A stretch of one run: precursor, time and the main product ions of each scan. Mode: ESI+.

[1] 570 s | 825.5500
149.0256 13
171.0407 2
189.0530 6
207.0662 41
208.0680 4
228.2163 2
247.0965 11
247.1073 5
248.0994 3
297.0390 4
297.0506 2
339.0883 2
355.0843 31
356.0868 6
395.1150 2
413.1269 30
414.1281 11
453.1647 2
454.1688 1
492.2491 2
561.1355 2
561.1534 2
601.1671 2
602.1901 1
619.1738 2
619.1903 6
620.1722 1
620.1876 2
641.3260 1
659.2260 2
744.2642 1
767.2001 22
768.2056 23
769.2027 5
807.2252 1
825.5544 100

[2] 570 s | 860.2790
149.0234 5
207.0652 58
208.0679 3
265.1065 46
266.1112 4
355.0882 3
413.1229 62
414.1296 10
471.1654 47
472.1679 8
561.1385 2
619.1822 38
620.1805 8
620.2024 4
677.2239 26
678.2258 9
767.1968 7
768.2062 3
825.2397 100
826.2432 48

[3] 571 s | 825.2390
149.0226 4
149.0326 1
171.0426 1
189.0564 2
207.0652 21
208.0700 1
247.0981 6
248.1005 1
297.0370 1
355.0817 13
356.0770 1
356.0943 1
395.1080 1
395.1237 1
413.1237 13
414.1263 1
453.1581 2
454.1695 1
561.1486 1
601.1818 1
602.1786 1
619.1835 3
620.1770 1
659.2162 1
660.2343 1
767.1968 15
768.2017 6
807.2294 1
825.2396 100

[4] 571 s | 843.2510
149.0240 7
207.0664 66
208.0661 3
247.0956 3
265.1079 55
266.1118 5
355.0829 9
413.1233 75
414.1262 13
471.1654 39
472.1672 7
619.1819 33
620.1854 11
677.2243 22
678.2259 8
678.2488 2
767.1990 9
768.2142 3
825.2402 100
826.2439 50
827.2497 3

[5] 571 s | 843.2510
149.0244 8
207.0659 80
208.0719 5
247.0970 5
265.1079 53
266.1096 4
355.0821 12
413.1235 77
414.1306 12
471.1642 42
472.1693 8
619.1834 37
620.1887 11
677.2248 18
678.2266 8
767.1996 11
768.2036 3
825.2406 100
826.2437 45
827.2528 3

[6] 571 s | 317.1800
67.0525 28
91.0529 25
110.0969 100
121.0670 30
147.0834 39
149.0972 51
151.1478 29
159.0748 25
160.0946 29
163.1079 26
165.0958 37
174.1351 27
178.1010 25
183.0752 29
190.1284 67
192.1689 29
192.1867 63
196.0403 27
198.0706 37
213.0869 35
216.0930 27
218.1612 44
222.1289 28
224.1579 31
226.0878 31
247.1297 45
260.1399 32
271.1441 34
273.2083 28
276.2409 61
276.2629 26
282.3110 36
288.2630 28
300.1571 34
300.1775 41
301.1234 30

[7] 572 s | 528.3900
85.1023 4
87.0456 2
89.0601 50
100.1175 3
112.1163 4
133.0876 100
134.0898 3
141.1660 4
177.1159 34
178.1182 6
207.0788 2
221.1358 2
223.1607 2
229.2218 5
238.0766 5
283.1771 4
365.1462 5
371.2273 9
371.2409 4
406.1691 2
461.2674 2
511.3767 3

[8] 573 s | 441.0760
100.1157 11
112.1138 24
123.0867 18
149.0226 25
149.0451 22
155.0896 11
160.0835 11
167.9984 11
177.1685 17
189.0110 23
189.0223 100
189.0550 24
207.0679 19
218.9705 13
225.1023 12
226.0344 13
231.2029 11
258.2324 15
271.0241 16
296.2958 22
297.0353 13
300.0524 31
303.2385 25
309.2912 24
315.1173 32
315.1350 15
340.2188 17
352.9933 31
353.0081 13
355.0851 10
359.1427 17
394.0537 11
401.1974 20
401.2999 16
406.2721 15
424.2945 12

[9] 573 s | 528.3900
71.0850 3
85.1033 5
89.0575 35
89.0631 50
100.1151 3
103.0733 3
117.0919 6
133.0862 100
140.1579 3
141.1599 5
177.1060 11
177.1154 23
178.1192 4
178.1517 3
185.1961 3
199.0630 3
221.1438 4
225.0833 3
252.1367 3
273.2401 4
289.2162 3
300.1963 3
327.1963 5
327.2087 11
327.2193 3
371.2299 17
372.2342 5
400.3965 3
405.2195 3
412.3180 3
415.1799 3
440.0500 3
458.3257 6
487.2760 3
511.3881 4
528.3964 4

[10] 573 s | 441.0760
121.0176 14
127.0219 14
135.0806 13
136.1234 14
136.9369 17
149.0242 39
167.9981 14
168.1083 10
169.0428 14
169.0904 11
189.0062 12
189.0174 75
189.0531 13
198.0574 20
199.0958 10
204.9758 13
204.9884 15
239.2440 19
242.9974 12
300.0561 11
309.2812 12
315.1257 100
316.1318 35
352.9915 21
353.0057 39
354.0048 13
358.1594 27
359.1512 15
393.0302 24
400.2531 32
401.1862 12
401.2239 14
406.2960 35
413.3247 17
424.2796 14

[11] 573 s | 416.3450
114.0917 10
115.1150 3
129.0186 5
132.1036 92
133.1053 2
133.1130 3
135.1189 3
139.0826 3
150.1176 3
171.0919 3
194.1602 2
197.1491 2
204.0750 3
207.0670 2
238.1040 2
305.1504 3
311.2977 100
312.2968 21
312.3149 4
318.2911 2
327.1323 3
327.1441 5
327.1589 3
381.1921 49
382.1970 6
398.2654 4
416.3401 4

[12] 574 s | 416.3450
83.0911 3
88.0835 4
111.0074 4
114.0944 6
132.1024 78
139.0103 3
150.1109 7
150.1195 7
157.0156 5
189.0600 3
197.1330 3
211.2077 4
227.0602 3
240.0343 4
277.1235 4
287.1571 6
305.1576 5
307.1275 3
311.2957 100
311.3099 32
312.2936 4
312.3025 7
315.0962 5
327.1382 14
327.1533 6
334.8452 3
335.2584 3
356.1301 3
357.1906 4
371.3245 3
375.0597 4
381.1870 74
381.2175 13
382.1855 4
387.3645 3
399.2683 5

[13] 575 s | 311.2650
55.0591 8
57.0707 25
69.0692 26
71.0843 23
71.0897 10
73.0300 10
73.0604 9
81.0704 45
83.0849 16
85.0992 11
91.0574 25
93.0704 9
95.0875 100
96.0897 14
97.0999 19
109.1007 38
111.0032 8
111.1157 19
115.0770 10
121.0977 20
123.1248 20
135.1201 10
136.8809 10
137.1432 12
149.1335 8
159.1141 8
162.1026 9
177.1684 9
182.1116 14
199.1575 9
205.9544 13
257.1353 11
262.0157 10
279.1195 10
294.1428 11
294.1631 9

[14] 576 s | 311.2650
67.0557 25
69.0694 47
71.0854 100
81.0684 27
81.0751 19
83.0856 59
85.0971 22
85.1040 35
87.0459 33
95.0854 56
95.0921 59
97.0639 16
97.0984 27
101.0597 20
107.0869 14
109.1009 48
111.1165 15
123.1203 36
125.0957 22
169.1092 14
191.0749 16
191.1779 15
213.0909 19
279.1229 20
294.1989 17

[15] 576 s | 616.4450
57.0743 4
71.0855 5
85.0981 7
89.0613 54
90.0649 4
117.0895 21
120.0823 3
133.0870 100
141.1616 4
161.1227 3
175.0934 9
177.1086 23
177.1196 29
185.1902 9
221.1448 7
223.1518 4
226.9526 8
229.2132 6
265.1666 4
273.2256 4
273.2437 24
309.1714 4
309.1937 5
349.7527 4
415.2531 11
446.2743 4
449.3293 5
459.2783 15
518.2917 4
557.3453 3
594.8513 5
599.4060 4
599.4348 9
599.4565 8
600.4244 6
600.4528 4

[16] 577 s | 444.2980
89.0595 47
91.0515 9
112.1132 4
119.0894 5
121.0658 100
122.0735 11
133.0869 63
133.0936 19
141.0794 4
147.0835 22
165.0934 82
166.0932 6
167.1029 5
171.0006 6
177.1114 7
177.1221 5
185.1147 17
185.1270 7
189.0189 13
209.1180 32
222.1555 4
227.1413 4
233.1908 42
233.2049 10
241.7447 4
271.1578 11
277.2210 40
278.2182 11
301.1456 31
315.1826 73
316.1884 9
320.2352 4
333.1346 31
400.2665 4
427.3080 4
427.3336 6

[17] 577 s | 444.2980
89.0609 30
93.0730 8
121.0651 100
122.0718 4
133.0881 54
134.0897 3
135.0841 5
147.0832 16
149.0967 5
163.1138 3
165.0920 84
166.0964 5
171.0078 4
177.1091 5
177.1196 5
184.1104 3
185.1159 7
189.0156 6
189.0226 3
209.1180 27
210.1250 3
227.1312 3
233.1883 32
234.2022 3
277.2186 38
277.2408 3
278.2201 5
278.2313 4
301.1388 13
315.1820 47
315.2022 4
316.1922 3
317.1307 6
333.1314 31
427.3094 3
444.3007 7

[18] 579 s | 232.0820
127.0548 40
128.0530 32
129.0701 6
153.0571 2
154.0655 100
155.0693 6

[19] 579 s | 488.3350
87.0440 2
89.0606 58
93.0685 3
117.0705 3
119.0842 2
121.0655 61
122.0712 3
133.0859 94
147.0810 17
149.0983 3
165.0912 83
166.0933 5
177.1113 19
177.1265 4
191.1062 4
209.1178 40
221.1357 3
233.1911 60
234.1892 5
234.2082 3
253.1436 4
271.1567 13
277.2169 100
278.2217 15
315.1749 3
315.1934 2
316.1857 4
321.2440 6
359.2090 73
360.2105 7
365.1469 18
383.1619 2
471.3223 4
471.3415 3
472.3319 2
488.3282 3

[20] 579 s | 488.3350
89.0599 60
121.0655 66
122.0670 5
133.0862 82
134.0890 5
147.0811 15
149.0962 3
163.0742 3
165.0923 89
166.0953 5
177.1144 31
191.1060 3
209.1183 28
210.1179 4
233.1902 41
234.1933 5
235.1332 3
253.1480 3
259.2094 3
271.1733 3
277.2194 100
278.2195 13
278.2368 3
315.1760 3
315.1884 4
321.2381 4
321.2502 3
359.2078 74
360.2109 10
360.2334 4
365.1424 17
365.1599 7
366.1460 3
366.1675 5
471.3246 6
488.3306 3

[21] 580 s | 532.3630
87.0441 2
89.0584 21
89.0646 25
121.0617 12
121.0693 16
133.0861 92
147.0822 10
149.1003 2
163.0736 3
165.0924 55
166.0966 5
167.1076 3
177.1132 25
178.1224 3
191.1066 3
209.1192 27
210.1194 2
211.1275 3
221.1327 5
227.1248 3
233.1931 41
234.1926 3
259.2111 4
271.1534 4
277.2175 100
278.2235 15
279.2288 3
315.1801 6
321.2452 12
359.2098 7
403.2330 56
404.2349 7
404.2490 4
515.3615 20
516.3626 5
532.3646 3

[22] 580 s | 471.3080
89.0609 100
91.0587 14
107.0598 26
121.0637 97
121.0721 45
122.0624 15
124.0803 16
133.0850 65
147.0767 23
165.0824 15
165.0927 62
177.1100 14
177.1278 18
178.1118 11
179.1115 12
193.1359 18
196.1085 13
205.1195 20
207.0652 16
221.0658 12
233.1889 80
233.1978 27
234.1922 15
252.9896 11
255.1825 12
275.2455 13
277.2224 81
278.2188 14
297.0529 15
347.1069 11
349.1658 31
351.2199 17
375.3160 13
390.1954 34
435.3013 15
471.3040 30

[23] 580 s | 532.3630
87.0447 3
89.0613 40
121.0656 29
122.0694 2
131.0699 2
133.0868 100
134.0917 5
147.0806 12
149.0968 4
163.1112 3
165.0913 45
166.0950 3
177.1137 30
191.1081 3
209.1189 27
221.1407 10
233.1909 41
234.1961 3
259.2085 6
259.2177 2
275.2343 3
277.2177 93
278.2215 13
303.2330 2
315.1819 9
321.2446 16
322.2459 2
359.2083 5
403.2330 48
404.2398 6
515.3615 25
516.3711 4
532.3557 2

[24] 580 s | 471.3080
87.0417 10
89.0608 49
89.0668 33
91.0563 10
93.0744 27
121.0659 100
122.0652 10
133.0854 34
135.0782 9
147.0738 13
147.0800 17
147.0880 13
149.1021 9
165.0951 39
166.1043 9
167.1160 12
177.1120 11
201.0978 11
233.1929 70
234.1823 9
234.1982 12
265.1111 13
277.2218 41
278.2111 11
292.1942 18
333.1760 10
345.1736 11
347.1629 11
348.1905 14
349.1652 11
349.1790 34
390.1941 28
401.2629 11
431.2286 21
435.2631 9
449.2527 18

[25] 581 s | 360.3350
58.0653 5
91.0550 62
92.0603 4
129.0202 5
268.3006 100
269.3013 10

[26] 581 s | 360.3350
58.0621 2
58.0660 3
91.0547 83
92.0563 4
111.0066 4
129.0162 18
131.0878 3
139.0029 6
154.0798 3
158.0800 4
185.0815 2
251.1456 3
262.1905 3
268.1475 4
268.2991 100
268.3104 26
269.3010 24
269.3177 5
279.0327 2
285.0683 2
319.2040 3
319.2185 2

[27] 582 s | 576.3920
89.0602 38
121.0655 15
131.0690 4
133.0862 100
134.0903 4
147.0797 4
165.0918 24
167.1097 4
175.1038 2
177.1131 32
191.1087 4
193.1222 3
209.1176 13
211.1315 4
221.1393 8
233.1908 23
234.1968 5
235.1353 3
253.1466 3
255.1588 3
259.2026 5
265.1626 3
277.2168 93
278.2202 15
315.1823 2
321.2434 14
322.2486 3
359.2083 4
403.2395 2
447.2596 35
448.2599 7
559.3848 31
560.3914 14

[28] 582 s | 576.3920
87.0460 4
89.0605 37
121.0658 13
131.0711 5
133.0863 95
134.0865 2
147.0824 10
165.0911 31
167.1073 3
173.0981 2
175.0996 4
177.1125 37
178.1216 2
191.1086 7
209.1183 17
211.1345 4
221.1392 8
233.1894 27
234.1917 2
235.1300 2
235.1397 3
253.1439 2
255.1621 4
259.2070 6
265.1647 3
277.2166 100
278.2209 17
315.1809 2
321.2437 16
322.2448 3
359.2023 3
403.2332 4
447.2597 37
448.2640 8
559.3857 38
560.3892 15

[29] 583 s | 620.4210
87.0475 4
89.0601 31
121.0652 7
131.0725 12
133.0862 100
134.0906 3
147.0827 5
165.0911 13
167.1075 3
175.0990 6
177.1125 42
178.1197 2
191.1075 6
209.1179 11
211.1349 5
221.1392 8
233.1901 21
234.1984 3
235.1375 4
253.1447 2
255.1596 3
259.2060 7
265.1630 6
275.2369 3
277.2170 97
278.2197 10
299.1893 3
303.2307 5
321.2439 27
322.2460 3
403.2409 2
447.2616 3
491.2852 27
492.2906 6
603.4113 75
604.4154 24

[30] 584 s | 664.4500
87.0480 4
89.0592 27
89.0664 6
121.0637 5
131.0677 5
131.0747 7
133.0865 100
147.0804 5
165.0947 10
175.0946 7
175.1035 7
177.1124 49
191.1085 4
209.1175 11
211.1347 5
219.1276 5
221.1401 14
233.1917 20
235.1347 5
255.1625 6
259.2087 6
265.1673 11
277.2172 79
278.2212 16
303.2397 9
309.1930 7
321.2428 23
321.2567 5
322.2505 3
535.3112 18
535.3286 7
536.3146 6
603.4174 3
604.4229 3
647.4371 90
648.4412 26

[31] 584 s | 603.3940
87.0448 6
89.0609 39
90.0704 3
121.0660 24
122.0731 3
131.0737 7
133.0877 100
134.0899 6
147.0794 12
149.1053 3
163.1138 5
165.0923 24
167.1078 3
173.0957 2
177.1152 20
191.1106 4
193.1169 3
193.1253 3
209.1174 9
212.1453 2
221.1381 5
233.1918 46
234.1927 5
239.1167 3
256.1747 3
259.2001 3
275.2480 5
277.2141 77
278.2167 6
278.2287 4
292.1928 10
303.2391 3
321.2312 4
321.2485 2
321.2611 2
329.6934 3

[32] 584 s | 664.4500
87.0456 7
89.0605 33
121.0669 8
131.0709 14
133.0865 100
147.0818 5
149.0974 2
165.0923 14
167.1051 2
175.0978 12
177.1125 46
191.1100 4
209.1204 12
211.1366 3
219.1227 4
221.1406 15
233.1910 17
233.2034 4
235.1336 8
255.1584 5
259.2054 6
265.1658 11
277.2176 82
278.2228 13
299.1870 3
303.2322 6
309.1942 7
321.2437 22
322.2518 4
353.2141 2
515.3564 2
535.3139 20
536.3207 4
603.4078 2
647.4378 92
648.4410 32

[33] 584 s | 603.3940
87.0492 10
89.0613 43
90.0651 3
121.0640 18
121.0736 3
131.0705 8
133.0868 75
134.0845 4
134.0918 5
135.0770 3
145.0690 3
147.0799 13
155.0996 3
165.0944 14
177.1126 26
191.1034 5
209.1177 8
211.1328 6
221.1402 3
231.1746 3
233.1924 45
234.1924 4
234.2042 9
235.1284 7
236.1423 4
259.2079 6
275.2444 3
277.2193 100
278.2173 15
321.2408 14
380.2064 3
413.4059 4
420.1864 5
495.9350 3
558.3132 3
585.3787 4

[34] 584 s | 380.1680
92.9163 14
121.0664 19
124.9918 15
126.9888 11
135.0016 25
140.9878 16
144.0082 19
157.0045 14
167.0101 31
179.9996 100
186.9926 16
189.0020 37
197.0455 17
208.0332 39
211.0394 13
212.0036 44
212.0137 20
223.0274 37
225.0488 72
230.9874 39
236.0532 11
236.0634 18
243.0469 12
243.0617 15
260.2039 20
283.0834 54
287.0468 13
297.1000 45
299.1182 24
325.1054 21
343.1092 19
344.1143 21
353.0695 12
357.1600 15
357.1826 16
358.1602 14

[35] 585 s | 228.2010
57.0702 3
58.0708 5
69.0441 4
69.0717 6
71.0494 4
72.0474 5
74.0627 18
82.0738 3
83.0578 4
83.0872 12
84.0878 5
85.0977 3
86.0631 3
88.0770 100
89.0805 7
93.0711 10
96.0920 3
100.1202 5
102.0923 78
105.0731 3
109.1025 4
114.0954 3
115.0357 6
115.0567 3
116.1059 19
116.1143 10
130.1252 7
131.0894 3
135.1182 4
139.1169 9
144.1445 13
169.1041 3
170.1122 3
173.1271 3
187.0462 4
202.0889 3

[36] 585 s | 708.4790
87.0443 6
89.0610 22
121.0666 2
131.0668 4
131.0760 4
133.0865 70
134.0885 3
147.0808 3
165.0921 5
167.1079 2
175.0964 12
177.1130 40
191.1047 3
209.1168 3
211.1358 4
219.1260 3
221.1397 10
233.1927 11
235.1357 5
255.1620 5
259.2034 4
265.1599 3
265.1716 3
277.2171 59
278.2201 7
303.2341 3
309.1857 3
309.2016 4
321.2447 23
322.2488 4
353.2166 4
579.3363 9
580.3424 3
647.4343 3
691.4641 100
692.4684 37

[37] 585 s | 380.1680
64.9679 9
100.1126 13
112.1212 22
115.9967 15
121.0656 25
125.0959 11
126.9868 10
152.9539 15
156.9954 20
175.0693 9
180.0000 100
180.0765 9
185.0102 12
186.9912 11
189.0053 25
197.0510 11
208.0308 46
208.0411 23
212.0031 22
223.0306 20
225.0480 40
230.9829 23
233.9221 12
243.0520 12
243.0619 10
245.0771 12
246.1575 11
283.0840 51
297.1075 42
298.1086 10
298.1478 24
298.1815 20
299.1209 11
346.2098 22
357.1587 13
358.1650 11

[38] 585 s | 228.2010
55.0545 4
57.0697 10
67.0553 4
69.0672 5
69.0720 9
71.0841 6
71.0913 3
74.0618 15
81.0558 2
81.0784 4
82.0678 3
82.0731 2
83.0830 3
83.0916 3
84.0887 3
85.0618 3
85.0754 3
85.1103 3
86.0665 2
88.0768 100
89.0740 3
89.0823 2
91.0565 3
95.0862 3
97.0684 3
101.0783 4
102.0916 79
110.0370 3
116.1063 35
117.1180 6
130.1221 10
130.1279 4
137.1362 3
144.1403 9
172.1708 3
210.1326 2

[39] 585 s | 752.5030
87.0447 5
89.0605 16
131.0712 13
133.0865 69
165.0925 5
175.0997 10
177.1124 40
191.1120 3
211.1345 4
219.1220 4
221.1373 9
221.1473 4
233.1905 8
235.1323 4
255.1596 5
259.2050 5
265.1622 6
265.1745 3
277.2173 46
278.2163 4
278.2278 4
279.1581 3
303.2356 8
309.1898 5
321.2457 15
322.2459 2
353.2178 7
397.2433 4
623.3666 7
647.4354 2
735.4901 100
736.4937 42

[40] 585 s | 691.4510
87.0436 10
89.0604 36
89.0669 9
121.0656 11
131.0715 15
133.0865 100
147.0800 5
147.0888 7
165.0914 8
165.1003 4
167.1040 4
175.0922 3
175.1025 7
177.1140 38
178.1248 4
184.0840 4
191.1089 3
209.1206 4
211.1299 4
211.1438 3
221.1425 8
233.1926 22
234.1937 4
235.1279 5
255.1651 3
259.2022 3
259.2125 5
260.2095 3
277.2170 75
278.2220 18
279.1622 3
303.2364 5
321.2459 15
579.3407 4
630.3107 4
691.4465 16

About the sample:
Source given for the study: cover crops
Study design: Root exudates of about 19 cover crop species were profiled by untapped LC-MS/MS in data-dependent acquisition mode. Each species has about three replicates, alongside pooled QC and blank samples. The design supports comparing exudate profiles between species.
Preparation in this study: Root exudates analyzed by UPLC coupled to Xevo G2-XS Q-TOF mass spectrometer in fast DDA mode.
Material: root exudate
Project: CoverCrop RootExudates LCMS/MS DDA
Accession: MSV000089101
